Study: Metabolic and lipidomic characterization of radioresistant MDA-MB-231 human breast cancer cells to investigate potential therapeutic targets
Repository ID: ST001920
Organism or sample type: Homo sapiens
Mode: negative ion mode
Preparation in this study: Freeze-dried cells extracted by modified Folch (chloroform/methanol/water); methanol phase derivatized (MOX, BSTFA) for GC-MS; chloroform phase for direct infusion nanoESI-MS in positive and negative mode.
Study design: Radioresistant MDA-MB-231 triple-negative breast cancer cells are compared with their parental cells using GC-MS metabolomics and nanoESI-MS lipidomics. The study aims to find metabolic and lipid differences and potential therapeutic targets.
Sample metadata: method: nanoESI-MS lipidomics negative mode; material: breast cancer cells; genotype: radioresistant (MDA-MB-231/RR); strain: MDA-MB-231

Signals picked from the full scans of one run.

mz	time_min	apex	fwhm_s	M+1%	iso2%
1037.4	1.51	2.8e3	9	-	-
561.2	1.51	6.4e3	4	-	-
538.1	1.51	5.3e3	14	-	-
806.6	1.51	4.8e3	3	-	-
599.4	1.51	3.6e3	15	-	-
626.1	1.51	3.3e3	2	-	-
1069.9	1.51	2.9e3	4	-	-
1078.6	1.51	2.9e3	8	-	-
540.1	1.51	3.5e3	5	-	-
640.2	1.51	3.4e3	8	-	-
813.5	1.51	2.9e3	3	-	-
759.5	1.52	4.7e3	2	-	-
810.0	1.52	4.0e3	6	-	-
640.1	1.52	3.9e3	5	-	-
844.4	1.52	3.1e3	2	-	-
845.4	1.52	2.8e3	3	-	-
986.7	1.52	2.8e3	1	-	-
580.1	1.52	4.7e3	8	-	-
819.5	1.52	4.3e3	6	60	-
560.3	1.52	3.7e3	4	-	-
1014.6	1.52	3.4e3	5	-	-
804.9	1.52	3.4e3	18	-	-
577.0	1.52	3.2e3	4	-	-
561.7	1.52	6.3e3	5	-	-
810.6	1.52	4.0e3	7	-	-
548.1	1.52	2.9e3	5	-	-
1077.5	1.52	2.9e3	2	-	-
751.5	1.52	2.8e3	18	-	-
600.8	1.52	2.8e3	8	-	-
766.6	1.52	4.3e3	7	-	-
632.1	1.52	4.2e3	6	-	-
550.5	1.52	3.9e3	1	-	-
593.4	1.52	3.9e3	1	-	-
1012.8	1.52	2.9e3	2	-	-
1040.7	1.52	2.9e3	1	-	-
583.3	1.53	6.0e3	3	-	-
614.0	1.53	5.7e3	5	-	-
805.6	1.53	4.6e3	4	-	-
599.9	1.53	4.2e3	11	-	-
762.3	1.53	3.9e3	8	-	-
